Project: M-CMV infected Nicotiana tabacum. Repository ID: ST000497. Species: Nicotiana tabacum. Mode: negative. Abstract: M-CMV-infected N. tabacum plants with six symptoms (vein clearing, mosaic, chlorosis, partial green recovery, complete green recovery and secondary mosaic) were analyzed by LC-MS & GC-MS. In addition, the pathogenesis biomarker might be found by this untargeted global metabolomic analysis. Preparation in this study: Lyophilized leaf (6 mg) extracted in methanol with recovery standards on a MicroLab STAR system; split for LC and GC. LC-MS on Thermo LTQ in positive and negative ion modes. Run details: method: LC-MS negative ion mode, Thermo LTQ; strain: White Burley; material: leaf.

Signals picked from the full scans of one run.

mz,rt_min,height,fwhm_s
415.9,0.66,2.1e3,3
686.8,0.66,2.1e3,2
731.7,0.66,1.9e3,5
531.9,0.66,1.8e3,4
816.7,0.66,1.8e3,3
901.6,0.66,1.8e3,3
959.9,0.66,1.7e3,3
822.9,0.66,1.7e3,3
611.0,0.66,1.7e3,6
789.7,0.66,1.7e3,3
483.0,0.66,1.6e3,10
938.7,0.66,1.5e3,3
734.9,0.67,3.8e3,3
515.1,0.67,3.7e3,3
409.0,0.67,3.5e3,6
797.9,0.67,3.4e3,4
407.9,0.67,3.4e3,3
469.9,0.67,3.1e3,4
682.9,0.67,3.0e3,4
445.0,0.67,2.8e3,4
406.0,0.67,2.7e3,7
694.9,0.67,2.7e3,5
428.8,0.67,2.7e3,3
594.0,0.67,2.7e3,3
614.1,0.67,2.5e3,3
537.0,0.67,2.4e3,5
685.2,0.67,2.3e3,5
530.0,0.67,2.3e3,4
750.1,0.67,2.2e3,5
934.9,0.67,2.2e3,4
589.1,0.67,2.1e3,6
618.0,0.67,1.9e3,5
509.8,0.67,1.9e3,4
520.9,0.67,1.8e3,4
948.7,0.67,1.7e3,2
697.0,0.68,4.3e3,4
553.0,0.68,4.1e3,4
356.1,0.68,4.1e3,3
378.1,0.68,3.7e3,4
308.1,0.68,3.7e3,4
302.1,0.68,3.6e3,4
289.0,0.68,3.5e3,3
380.2,0.68,3.4e3,2
376.2,0.68,3.2e3,5
379.1,0.68,3.2e3,2
540.1,0.68,3.1e3,3
842.7,0.68,2.9e3,5
281.1,0.68,2.8e3,5
547.0,0.68,2.7e3,2
304.1,0.68,2.7e3,4
688.9,0.68,2.5e3,4
527.0,0.68,2.3e3,4
559.0,0.68,2.2e3,4
659.1,0.68,1.9e3,7
351.1,0.68,1.8e3,5
587.0,0.68,1.6e3,6
654.0,0.68,1.1e3,6
500.1,0.68,4.3e3,2
541.1,0.68,4.1e3,2
270.1,0.68,4.1e3,3
336.0,0.68,3.9e3,5
349.0,0.68,3.7e3,4
107.1,0.68,3.6e3,2
531.0,0.68,3.6e3,4
322.1,0.68,3.4e3,8
588.0,0.68,3.4e3,3
525.0,0.68,3.2e3,5
344.1,0.68,3.2e3,3
313.3,0.68,3.1e3,2
684.1,0.68,3.1e3,3
182.3,0.68,3.1e3,3
577.0,0.68,3.0e3,5
432.8,0.68,2.7e3,6
493.2,0.68,2.7e3,2
581.3,0.68,2.6e3,2
712.1,0.68,2.4e3,2
489.0,0.68,2.3e3,4
427.1,0.68,2.3e3,4
497.1,0.68,2.1e3,2
739.9,0.68,2.0e3,4
644.1,0.68,2.0e3,4
805.7,0.68,1.9e3,6
987.1,0.68,1.8e3,3
628.1,0.68,1.8e3,3
669.1,0.68,1.8e3,3
645.0,0.68,1.8e3,3
462.2,0.68,1.6e3,5
758.1,0.68,1.3e3,3
403.1,0.69,4.5e3,6
528.1,0.69,4.1e3,3
395.1,0.69,4.1e3,1
113.1,0.69,4.0e3,5
435.0,0.69,3.9e3,3
544.0,0.69,3.7e3,2
591.1,0.69,3.5e3,3
579.2,0.69,3.3e3,3
510.2,0.69,3.1e3,2
387.0,0.69,3.0e3,7
578.0,0.69,2.9e3,4
549.9,0.69,2.9e3,4
457.1,0.69,2.7e3,6
538.2,0.69,2.6e3,3
509.1,0.69,2.6e3,4
473.2,0.69,2.4e3,3
394.1,0.69,2.4e3,3
388.1,0.69,2.3e3,4
576.0,0.69,2.3e3,6
348.0,0.69,2.3e3,7
572.1,0.69,2.3e3,5
542.9,0.69,2.2e3,3
441.1,0.69,2.1e3,5
693.4,0.69,2.1e3,3
619.1,0.69,2.1e3,3
801.9,0.69,2.1e3,3
505.9,0.69,2.0e3,6
752.1,0.69,2.0e3,3
824.7,0.69,2.0e3,4
479.1,0.69,2.0e3,9
736.1,0.69,1.9e3,2
604.0,0.69,1.9e3,3
474.2,0.69,1.9e3,2
503.9,0.69,1.8e3,7
442.1,0.69,1.7e3,3
425.1,0.69,1.7e3,6
675.1,0.69,1.7e3,6
839.1,0.69,1.2e3,2
565.1,0.69,1.2e3,6
397.0,0.70,4.1e3,3
273.1,0.70,3.5e3,4
428.0,0.70,3.0e3,4
391.1,0.70,3.0e3,6
389.1,0.70,2.4e3,6
396.1,0.70,2.4e3,7
321.1,0.70,2.2e3,9
491.1,0.70,2.1e3,11
169.1,0.70,1.9e3,5
511.2,0.70,1.7e3,6
448.2,0.70,1.3e3,5
584.1,0.70,1.1e3,7
207.0,0.70,3.3e3,6
228.1,0.70,3.1e3,4
426.0,0.70,1.6e3,5
520.1,0.70,1.6e3,3
689.8,0.70,8.9e2,6
90.1,0.71,3.7e3,6
337.2,0.71,3.7e3,3
170.1,0.71,3.5e3,5
195.1,0.71,3.5e3,7
227.1,0.71,2.6e3,19
383.0,0.71,1.7e3,8
182.0,0.71,1.2e3,4
771.9,0.71,1.0e3,3
127.1,0.72,2.8e3,9
139.1,0.72,1.6e3,89
258.2,0.72,1.6e3,2
492.1,0.72,1.5e3,4
429.9,0.72,1.5e3,4
294.1,0.72,1.1e3,4
526.1,0.72,1.0e3,4
713.6,0.72,6.6e2,3
360.7,0.73,3.8e3,5
152.2,0.73,3.0e3,3
482.1,0.73,1.9e3,1
400.2,0.73,1.8e3,8
377.1,0.73,1.7e3,4
200.3,0.73,1.7e3,8
420.2,0.73,1.4e3,3
440.1,0.73,1.4e3,6
468.8,0.73,1.3e3,2
422.0,0.73,1.3e3,6
408.3,0.73,1.2e3,7
430.9,0.73,7.7e2,7
256.5,0.74,3.9e3,5
300.9,0.74,3.4e3,5
495.0,0.74,2.2e3,10
271.0,0.74,2.0e3,4
420.9,0.74,1.7e3,4
561.5,0.74,1.5e3,4
214.2,0.74,1.4e3,14
496.0,0.74,1.3e3,5
310.2,0.74,1.3e3,5
277.8,0.74,1.2e3,3
196.1,0.74,1.2e3,5
627.2,0.74,1.1e3,4
467.0,0.74,1.1e3,4
295.1,0.74,1.1e3,9
488.0,0.74,1.0e3,4
630.0,0.74,8.5e2,5
402.9,0.74,8.3e2,6
660.3,0.74,8.3e2,5
521.9,0.74,8.0e2,4
318.7,0.74,2.5e3,8
290.0,0.74,2.2e3,5
439.1,0.74,2.1e3,6
80.4,0.74,1.9e3,6
202.0,0.74,1.6e3,9
314.0,0.74,1.6e3,5
394.9,0.74,1.4e3,5
296.2,0.74,1.4e3,4
631.1,0.74,1.3e3,3
